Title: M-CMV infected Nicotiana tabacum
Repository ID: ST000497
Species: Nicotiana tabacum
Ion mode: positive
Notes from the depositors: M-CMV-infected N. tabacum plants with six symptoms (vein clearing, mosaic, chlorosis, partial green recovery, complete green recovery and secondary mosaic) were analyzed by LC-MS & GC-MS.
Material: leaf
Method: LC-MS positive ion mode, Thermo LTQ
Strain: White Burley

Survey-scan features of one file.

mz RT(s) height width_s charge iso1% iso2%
246.9 34 1.4e5 5 - - -
106.0 34 1.2e5 5 - - -
262.9 34 1.1e5 6 - - -
198.6 34 6.9e4 3 - - -
177.9 34 6.4e4 5 - - -
346.8 34 6.3e4 5 - - -
105.0 34 7.2e5 5 - - -
180.8 34 6.0e5 5 - - -
120.9 34 5.4e5 5 - - -
148.9 34 4.0e5 5 - - -
156.7 34 2.8e5 5 - - -
248.4 34 1.9e5 4 - - -
194.2 34 1.6e5 2 - - -
176.9 34 8.9e4 5 - - -
192.8 34 8.6e4 5 - - -
348.7 34 7.8e4 4 1 37 -
166.2 34 7.3e5 5 - - -
135.0 34 1.8e5 5 - - -
321.0 37 1.5e5 2 1 18 -
404.8 37 7.6e4 2 - - -
337.0 37 6.7e4 2 - - -
170.9 37 2.1e5 5 1 11 17
488.7 37 6.5e4 2 1 22 -
510.8 37 6.8e4 1 1 25 -
191.0 37 6.4e4 3 - - -
206.9 38 9.7e5 2 1 4 22
290.9 38 8.8e5 2 1 7 -
542.6 38 5.0e5 2 1 14 -
374.7 38 4.9e5 2 1 11 -
458.7 38 3.6e5 2 1 13 -
626.6 38 2.0e5 2 - - -
460.8 38 1.6e5 3 1 10 18
710.6 38 1.3e5 3 1 43 -
712.6 38 1.3e5 2 - - -
628.6 38 1.3e5 3 1 23 -
112.0 38 1.1e5 4 - - -
794.5 38 1.0e5 2 1 40 -
526.8 38 9.0e4 3 1 22 -
796.5 38 8.3e4 2 1 26 -
878.5 38 7.7e4 3 - - -
168.8 38 1.3e6 2 - - -
376.8 38 1.9e5 2 1 6 15
84.9 38 1.5e5 4 - - -
546.7 38 7.4e4 1 1 23 -
274.9 38 6.9e4 3 - - -
177.1 39 6.7e4 1 - - -
219.1 39 2.5e5 1 - - -
253.0 39 1.8e5 2 1 13 -
243.1 39 1.6e5 1 - - -
175.0 39 1.4e5 2 - - -
172.0 39 1.3e5 1 - - -
104.1 39 5.7e6 1 1 6 5
134.0 39 1.6e6 2 1 7 -
89.9 39 7.4e5 2 - - -
133.0 39 4.1e5 1 - - -
225.1 39 3.8e5 1 - - -
185.1 39 3.1e5 2 - - -
304.3 39 6.9e4 1 1 26 -
147.0 40 5.2e6 1 - - -
292.9 40 3.1e5 3 1 17 -
226.1 40 1.4e5 1 1 17 -
120.0 40 3.2e5 2 - - -
321.0 40 2.5e5 2 1 13 4
277.1 40 1.0e5 2 - - -
320.1 40 7.6e4 2 - - -
307.0 40 7.4e4 2 1 14 -
205.2 40 1.5e6 3 - - -
339.2 40 2.2e5 3 1 17 7
204.2 40 1.9e5 4 - - -
356.4 40 1.9e5 2 - - -
148.1 41 1.9e6 3 1 7 -
357.2 41 3.3e5 3 1 18 8
334.8 41 1.2e5 3 1 15 9
291.0 41 8.0e4 2 - - -
170.0 41 5.9e5 3 - - -
202.0 41 2.6e5 3 1 17 -
187.9 41 1.5e5 3 - - -
375.0 41 1.2e5 3 - - -
187.2 41 9.9e4 3 - - -
206.1 42 1.3e5 3 - - -
176.1 42 6.9e4 2 - - -
169.1 42 5.2e5 2 - - -
198.0 42 4.1e5 3 1 10 -
163.1 42 2.4e5 11 - - -
145.0 42 6.8e4 3 - - -
118.0 43 3.2e5 2 - - -
137.0 43 2.4e5 3 - - -
242.1 43 1.5e5 2 1 15 6
138.0 44 1.7e5 2 1 16 -
154.1 44 1.1e5 2 - - -
93.0 44 1.1e5 4 1 9 3
191.0 44 9.8e4 2 1 16 -
374.3 44 2.0e5 3 - - -
373.4 44 6.4e4 3 - - -
116.0 45 6.1e5 2 1 14 -
86.0 45 4.4e5 2 1 8 -
193.0 45 3.0e5 3 1 9 -
434.1 45 2.9e5 3 1 16 4
417.0 45 8.8e4 2 1 19 5
234.1 45 6.3e4 2 - - -
272.1 46 2.7e5 2 1 11 -
226.1 47 1.9e5 3 1 14 -
98.1 47 1.1e5 2 - - -
286.1 47 2.8e5 3 1 22 -
89.0 47 2.0e5 31 - - -
118.0 47 1.3e5 2 - - -
224.9 48 7.7e4 2 - - -
210.1 48 1.8e6 2 1 10 2
131.1 48 1.2e5 2 - - -
274.2 48 7.1e4 3 1 19 -
242.0 49 1.4e5 4 1 11 11
175.1 49 6.9e4 2 - - -
360.1 49 5.2e5 2 1 15 4
174.2 49 1.2e5 2 - - -
335.1 50 1.2e5 2 1 15 -
255.1 50 5.4e5 2 1 13 2
144.0 51 3.1e5 2 - - -
179.1 51 7.6e4 2 - - -
150.1 51 1.5e5 2 - - -
84.0 52 4.3e5 2 1 9 -
172.1 52 2.7e5 2 1 14 -
102.0 52 5.3e5 2 - - -
103.0 52 1.2e5 30 - - -
330.2 52 6.3e4 2 1 13 -
152.0 53 3.2e6 3 1 6 2
135.0 53 6.2e5 3 - - -
322.0 53 2.4e5 4 1 21 -
166.8 53 7.7e4 3 - - -
157.0 53 7.4e4 4 - - -
136.0 55 3.8e6 2 1 7 -
146.0 57 2.5e5 2 - - -
118.0 58 1.6e6 2 1 7 -
244.1 58 2.0e5 2 1 12 -
515.4 58 1.5e5 2 1 33 9
130.1 59 1.1e5 2 - - -
256.1 60 4.3e5 2 1 12 3
186.1 60 1.8e5 2 1 14 -
242.1 60 1.4e5 2 1 16 -
132.1 63 1.3e5 2 - - -
168.0 63 1.9e5 3 - - -
91.0 64 9.6e4 29 - - -
170.0 65 5.7e6 2 1 9 1
149.1 65 1.1e6 2 1 12 -
338.9 65 3.3e5 2 1 13 -
515.4 66 1.7e5 2 1 26 8
102.1 66 2.1e5 2 - - -
240.2 67 3.2e5 1 1 14 -
153.1 67 2.3e7 2 1 6 5
304.9 67 7.8e5 3 1 15 11
304.2 67 3.1e5 3 - - -
225.9 67 6.2e4 3 - - -
150.1 68 2.4e5 2 1 17 -
114.1 69 9.3e4 2 - - -
240.1 70 1.5e5 1 1 21 -
179.2 70 1.3e5 2 - - -
323.5 70 1.0e5 3 - - -
163.1 70 5.1e7 2 1 11 1
324.7 70 1.7e6 2 1 14 -
323.9 70 2.6e5 3 - - -
195.1 70 8.1e4 2 - - -
222.0 72 1.8e5 2 1 16 -
93.0 73 5.6e5 5 1 5 -
235.8 73 1.3e5 5 1 20 -
401.3 73 8.9e4 2 - - -
401.7 76 1.4e5 3 1 15 5
438.0 76 1.4e5 6 - - -
210.0 76 2.3e6 5 1 8 3
515.4 76 5.4e5 2 1 31 6
193.0 76 2.4e5 5 1 11 -
202.2 77 6.6e5 2 1 13 -
179.0 79 4.2e5 2 1 21 -
124.0 79 2.0e5 3 1 8 -
332.3 79 1.5e5 2 1 16 5
320.8 79 7.8e4 2 - - -
161.1 79 5.2e6 1 1 12 -
233.9 79 9.3e4 2 1 25 -
130.0 79 7.0e4 3 - - -
515.4 80 2.3e5 2 1 29 -
147.0 80 8.3e4 3 - - -
186.1 82 6.7e6 2 1 10 1
138.0 82 1.5e6 2 1 9 1
371.0 82 6.7e5 2 1 23 7
370.4 82 1.1e5 2 - - -
377.9 82 7.8e4 2 1 17 -
182.1 82 6.8e5 2 1 11 4
367.0 82 9.8e4 2 1 24 6
245.0 83 3.5e5 2 1 12 5
96.1 83 2.2e5 4 - - -
256.1 85 2.8e5 2 1 11 4
136.0 86 1.4e5 2 - - -
95.6 86 1.0e5 7 - - -
168.1 87 9.8e4 2 - - -
204.3 87 6.7e4 3 - - -
205.1 87 1.7e5 3 1 17 10
91.0 87 8.8e4 18 - - -
176.1 88 1.0e5 2 - - -
132.0 89 1.9e6 2 1 10 2
166.0 89 2.0e5 2 - - -
280.1 89 6.3e4 8 - - -
96.2 89 4.4e5 5 - - -
268.2 89 1.1e5 2 - - -
95.9 90 2.6e5 6 - - -
135.1 92 3.1e7 2 1 6 1
268.9 92 1.5e6 2 1 15 2
268.3 92 3.6e5 2 - - -
413.0 92 9.6e4 3 1 23 -
590.1 92 6.4e4 3 1 24 -
207.9 92 1.7e5 2 - - -
348.1 92 9.4e4 2 1 16 -
132.1 92 1.7e6 2 - - -
265.9 92 1.7e5 2 1 28 -
157.1 92 6.3e4 3 - - -
284.1 94 4.2e5 2 1 12 -
168.0 94 2.8e5 2 - - -
126.0 95 1.2e5 2 - - -
169.1 99 2.8e5 2 - - -
237.9 99 1.1e5 2 - - -
270.0 101 1.9e5 1 1 14 5
328.1 101 6.6e4 2 1 15 10
88.0 103 6.9e6 2 1 6 -
160.9 103 1.5e5 2 1 17 -
282.1 106 2.1e5 3 1 14 -
96.1 106 5.5e5 6 - - -
270.0 106 3.4e5 2 1 13 5
237.0 107 8.9e4 3 - - -
220.0 109 5.3e5 2 1 11 6
95.7 111 2.1e5 4 - - -
185.0 112 7.7e4 2 - - -
174.1 114 7.8e6 2 1 10 1
173.2 114 4.4e6 2 - - -
347.1 114 4.0e5 2 1 13 3
346.1 114 3.5e5 2 - - -
345.1 114 3.2e5 1 - - -
344.1 114 1.6e5 1 - - -
343.3 114 7.6e4 2 - - -
452.0 114 6.5e4 2 1 26 8
172.2 114 2.6e6 2 - - -
171.2 114 7.1e5 2 - - -
243.3 114 1.4e5 2 - - -
166.0 115 9.1e6 2 1 10 1
330.9 115 5.5e5 1 1 21 3
188.1 115 7.9e4 2 - - -
239.0 115 6.5e4 2 - - -
443.9 115 6.3e4 2 1 28 -
225.2 116 8.0e4 3 1 24 19
122.0 119 4.6e6 2 1 9 -
194.9 120 1.4e5 3 - - -
243.0 120 8.3e4 1 1 19 -
400.1 120 6.3e4 3 1 31 -
348.0 121 7.6e4 2 1 22 -
212.0 122 6.6e4 2 - - -
184.1 123 9.3e4 2 - - -
178.2 124 7.4e4 6 - - -
316.3 124 1.6e5 2 1 21 -
220.1 126 5.5e5 2 1 12 2
242.3 126 7.1e4 1 1 16 -
265.2 126 8.4e4 2 1 23 -
96.1 128 7.2e5 11 - - -
250.2 128 1.6e5 2 1 18 -
180.1 128 8.1e4 19 - - -
448.4 129 1.4e5 1 1 25 5
252.0 129 8.6e4 2 - - -
229.0 129 7.9e4 2 - - -
319.3 132 1.3e5 1 1 24 4
300.4 133 6.7e4 2 - - -
161.1 134 1.7e5 2 1 17 -
387.1 134 8.8e4 2 1 29 -
579.2 135 1.5e5 2 1 31 -
232.2 135 6.8e4 2 1 24 -
210.1 135 1.0e7 2 1 13 2
419.2 135 1.5e6 2 1 26 7
418.4 135 5.6e5 2 - - -
209.4 136 1.5e6 3 - - -
205.1 137 9.4e5 2 1 12 2
316.3 138 3.7e5 2 1 20 3
256.1 139 7.5e4 2 1 15 -
295.2 140 6.5e4 4 - - -
545.1 140 1.9e5 4 1 27 7
545.2 140 1.7e5 3 1 31 8
193.9 140 1.3e5 2 - - -
300.4 141 1.1e5 2 - - -
130.1 141 5.7e5 2 1 12 -
387.0 141 2.3e5 2 1 22 -
318.2 143 8.3e4 2 1 21 -
193.9 144 8.8e4 2 - - -
96.0 144 7.9e5 8 - - -
95.6 148 2.2e5 6 - - -
372.0 149 2.3e5 2 1 18 -
355.1 149 9.6e4 2 1 25 9
295.0 149 8.1e4 4 - - -
96.1 151 7.7e5 9 - - -
114.0 152 2.7e5 2 1 14 -
300.2 152 1.0e5 2 1 33 -
318.0 153 1.3e5 2 1 13 -
102.0 154 1.1e5 66 - - -
197.1 157 1.2e6 2 - - -
198.0 157 3.3e5 2 1 22 -
195.8 157 1.5e5 23 - - -
214.0 157 7.2e4 2 - - -
404.0 158 2.1e5 2 1 24 -
192.1 158 1.2e5 2 1 18 -
169.1 158 3.6e6 2 - - -
170.1 158 1.0e6 2 1 13 -
187.0 158 5.8e5 2 1 12 -
359.1 158 4.2e5 2 - - -
191.1 158 3.4e5 2 - - -
360.1 158 2.3e5 2 1 25 6
186.0 159 2.4e6 2 - - -
337.0 159 1.5e5 2 - - -
358.2 159 1.0e5 3 - - -
254.2 159 7.2e4 2 1 17 -
336.0 159 6.8e4 2 - - -
168.2 159 4.4e5 2 - - -
352.9 159 1.8e5 2 1 22 -
374.9 159 1.8e5 2 1 17 -
96.0 160 7.0e5 8 - - -
470.4 160 2.0e5 2 1 26 -
591.2 160 6.5e4 2 1 41 -
185.1 160 8.7e6 2 - - -
368.9 160 3.5e6 2 1 19 2
391.1 160 7.2e5 2 1 23 5
207.1 160 6.0e5 2 1 12 -
385.8 160 2.3e5 2 - - -
623.1 160 1.9e5 2 - - -
606.1 160 8.8e4 2 - - -
607.1 160 8.3e4 1 - - -
201.9 160 2.0e6 2 1 10 -
368.1 160 6.6e5 2 - - -
390.4 160 3.1e5 3 - - -
367.2 160 1.5e5 2 - - -
622.3 160 8.4e4 2 - - -
389.4 160 6.4e4 2 - - -
184.1 161 6.0e5 2 - - -
347.3 163 8.7e4 2 1 35 15
344.3 164 1.1e5 2 1 15 13
195.8 164 1.4e5 5 - - -
163.1 165 4.1e5 32 - - -
477.9 166 1.2e5 2 1 18 -
231.3 166 8.9e4 2 - - -
200.1 166 3.2e7 2 1 11 29
398.9 166 1.1e6 2 1 36 -
400.8 166 8.6e5 2 1 17 19
272.8 166 1.7e5 2 1 11 29
398.1 166 1.4e5 2 - - -
82.8 166 7.4e4 5 - - -
224.1 166 6.6e4 3 - - -
398.3 167 1.8e5 4 - - -
222.0 167 1.3e5 3 - - -
477.4 167 9.9e4 2 - - -
479.4 167 6.7e4 2 - - -
430.4 169 8.4e4 2 1 24 11
406.1 169 1.7e5 2 1 22 -
411.3 169 8.4e4 2 1 19 -
169.1 170 2.4e5 4 1 14 -
266.0 170 1.0e5 2 1 16 -
257.1 171 6.3e4 2 1 23 14
188.0 172 6.9e4 2 - - -
293.1 173 9.3e4 2 1 16 -
96.1 173 8.3e5 9 - - -
288.2 173 4.2e5 2 1 15 4
388.3 173 1.0e5 2 1 37 25
204.2 174 8.4e4 3 - - -
700.1 174 8.5e4 2 1 33 -
312.2 174 6.3e4 3 1 31 -
377.3 178 2.5e5 2 1 26 5
124.0 178 6.4e4 9 - - -
244.1 179 9.8e6 2 1 19 -
246.0 179 8.7e6 2 1 12 1
488.7 179 6.1e5 2 - - -
486.8 179 2.7e5 2 1 31 -
490.8 179 2.5e5 2 1 30 2
490.0 179 9.8e4 2 - - -
268.1 179 9.4e4 2 1 21 -
266.1 179 8.1e4 2 1 21 -
318.7 179 6.9e4 3 - - -
95.6 181 3.6e5 8 - - -
387.0 181 8.8e4 3 1 23 -
280.1 181 7.2e4 13 - - -
198.1 182 1.8e5 2 - - -
196.1 182 7.1e5 2 - - -
197.1 182 6.1e5 2 - - -
213.1 182 1.1e5 2 - - -
214.0 182 1.0e5 2 - - -
219.2 182 9.6e4 2 - - -
218.1 182 9.4e4 2 - - -
414.1 182 6.8e4 3 - - -
432.4 182 1.6e5 2 1 21 -
406.1 183 5.6e5 2 1 18 3
411.4 183 1.4e5 2 1 24 12
209.2 183 6.8e4 2 - - -
401.0 186 9.5e4 8 1 25 -
201.1 188 6.4e4 3 - - -
304.1 189 1.2e5 26 - - -
105.8 189 1.1e5 36 - - -
537.1 190 2.6e5 2 1 26 6
476.4 190 8.8e4 2 1 22 -
432.1 190 6.2e4 3 1 28 -
193.1 191 1.3e5 2 - - -
688.3 193 1.5e5 2 1 35 7
234.1 193 6.5e6 2 1 12 2
